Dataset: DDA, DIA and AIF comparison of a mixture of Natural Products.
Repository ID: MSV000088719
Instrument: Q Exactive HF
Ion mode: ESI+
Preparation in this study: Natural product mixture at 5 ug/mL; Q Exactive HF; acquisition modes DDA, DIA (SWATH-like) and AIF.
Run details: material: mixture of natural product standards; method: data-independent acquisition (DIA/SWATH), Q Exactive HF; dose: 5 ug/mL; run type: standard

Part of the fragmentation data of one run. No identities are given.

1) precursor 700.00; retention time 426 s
| m/z (Th) | RelativeIntensity |
| ----- | ----- |
| 74.0970 | 100 |
| 86.0969 | 11 |
| 89.0602 | 29 |
| 95.0859 | 20 |
| 100.0761 | 63 |
| 107.0857 | 13 |
| 109.0654 | 17 |
| 123.0805 | 18 |
| 133.0859 | 13 |
| 140.0684 | 33 |
| 151.0751 | 26 |
| 261.1595 | 30 |
| 289.1545 | 19 |
| 402.2367 | 12 |

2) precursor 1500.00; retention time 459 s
| m/z (Th) | RelativeIntensity |
| ----- | ----- |
| 90.9772 | 4 |
| 100.0761 | 12 |
| 328.1630 | 6 |
| 375.0604 | 7 |
| 396.2255 | 8 |
| 543.2940 | 27 |
| 544.2974 | 9 |
| 588.3149 | 15 |
| 589.3146 | 7 |
| 724.4044 | 10 |
| 725.4044 | 4 |
| 742.4147 | 100 |
| 743.4178 | 45 |
| 744.4203 | 11 |

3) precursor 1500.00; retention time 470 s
| m/z (Th) | RelativeIntensity |
| ----- | ----- |
| 64.9781 | 32 |
| 80.9485 | 39 |
| 82.9454 | 12 |
| 90.9772 | 83 |
| 96.9221 | 5 |
| 140.0685 | 12 |
| 158.9636 | 24 |
| 159.9982 | 78 |
| 183.1106 | 4 |
| 226.9511 | 17 |
| 271.1306 | 100 |
| 272.1325 | 18 |
| 287.1051 | 7 |
| 990.8452 | 4 |

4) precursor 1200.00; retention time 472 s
| m/z (Th) | RelativeIntensity |
| ----- | ----- |
| 64.9781 | 13 |
| 74.0971 | 5 |
| 80.9484 | 18 |
| 82.9456 | 6 |
| 89.0601 | 5 |
| 90.9772 | 47 |
| 100.0763 | 7 |
| 140.0683 | 8 |
| 158.9639 | 10 |
| 159.9982 | 47 |
| 226.9518 | 7 |
| 261.1590 | 5 |
| 271.1305 | 100 |
| 272.1337 | 15 |

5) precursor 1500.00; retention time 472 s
| m/z (Th) | RelativeIntensity |
| ----- | ----- |
| 64.9780 | 28 |
| 80.9484 | 33 |
| 82.9455 | 8 |
| 90.9771 | 75 |
| 140.0683 | 16 |
| 158.9641 | 21 |
| 159.9981 | 75 |
| 226.9515 | 18 |
| 271.1306 | 100 |
| 272.1330 | 16 |
| 287.1053 | 5 |
| 289.1396 | 8 |
| 312.1562 | 5 |
| 972.6512 | 4 |

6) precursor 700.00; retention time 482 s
| m/z (Th) | RelativeIntensity |
| ----- | ----- |
| 74.0971 | 53 |
| 89.0602 | 42 |
| 90.9772 | 18 |
| 95.0860 | 38 |
| 100.0761 | 100 |
| 107.0857 | 25 |
| 109.0650 | 17 |
| 123.0806 | 43 |
| 133.0858 | 19 |
| 151.0753 | 52 |
| 261.1601 | 44 |
| 272.0551 | 18 |
| 289.1549 | 32 |
| 402.2399 | 20 |

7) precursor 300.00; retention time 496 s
| m/z (Th) | RelativeIntensity |
| ----- | ----- |
| 74.0971 | 7 |
| 90.9772 | 4 |
| 137.0234 | 4 |
| 141.0700 | 5 |
| 199.0756 | 7 |
| 227.0702 | 4 |
| 254.0570 | 3 |
| 255.0652 | 40 |
| 256.0683 | 6 |
| 283.0964 | 100 |
| 284.0999 | 18 |
| 285.1027 | 2 |

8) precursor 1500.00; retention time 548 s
| m/z (Th) | RelativeIntensity |
| ----- | ----- |
| 62.9824 | 11 |
| 64.9780 | 60 |
| 80.9483 | 39 |
| 82.9455 | 13 |
| 90.9772 | 83 |
| 140.0680 | 15 |
| 158.9643 | 32 |
| 159.9982 | 100 |
| 184.8888 | 9 |
| 226.9520 | 29 |
| 365.1384 | 53 |
| 366.1411 | 13 |
| 393.1310 | 16 |
| 727.3383 | 8 |

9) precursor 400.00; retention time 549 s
| m/z (Th) | RelativeIntensity |
| ----- | ----- |
| 191.0703 | 18 |
| 321.1118 | 3 |
| 333.1119 | 8 |
| 335.0907 | 11 |
| 347.0904 | 4 |
| 347.1287 | 4 |
| 349.1060 | 4 |
| 350.1144 | 6 |
| 361.1070 | 4 |
| 362.1146 | 5 |
| 365.1383 | 100 |
| 366.1417 | 25 |
| 367.1444 | 4 |
| 393.1331 | 13 |

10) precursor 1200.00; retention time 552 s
| m/z (Th) | RelativeIntensity |
| ----- | ----- |
| 74.0972 | 5 |
| 89.0604 | 5 |
| 90.9771 | 4 |
| 104.9928 | 9 |
| 159.9982 | 5 |
| 184.8896 | 6 |
| 373.1996 | 7 |
| 433.2199 | 100 |
| 434.2234 | 24 |
| 435.2259 | 4 |
| 455.2022 | 19 |
| 456.2042 | 4 |
| 718.2841 | 7 |
| 918.3453 | 4 |

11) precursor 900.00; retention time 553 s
| m/z (Th) | RelativeIntensity |
| ----- | ----- |
| 62.9825 | 4 |
| 89.0602 | 7 |
| 104.9928 | 13 |
| 277.1407 | 5 |
| 299.1235 | 5 |
| 305.1357 | 7 |
| 373.1988 | 13 |
| 433.2200 | 27 |
| 434.2242 | 7 |
| 449.1939 | 100 |
| 450.1978 | 24 |
| 451.1966 | 10 |
| 455.2020 | 22 |
| 456.2053 | 5 |

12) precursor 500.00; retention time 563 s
| m/z (Th) | RelativeIntensity |
| ----- | ----- |
| 57.0706 | 8 |
| 73.0475 | 4 |
| 74.0971 | 100 |
| 75.1003 | 4 |
| 89.0602 | 4 |
| 90.9773 | 3 |
| 91.0582 | 3 |
| 95.0497 | 5 |
| 105.0339 | 12 |
| 458.2198 | 3 |
| 459.2163 | 13 |
| 460.2179 | 3 |
| 489.0714 | 5 |
| 490.0711 | 2 |
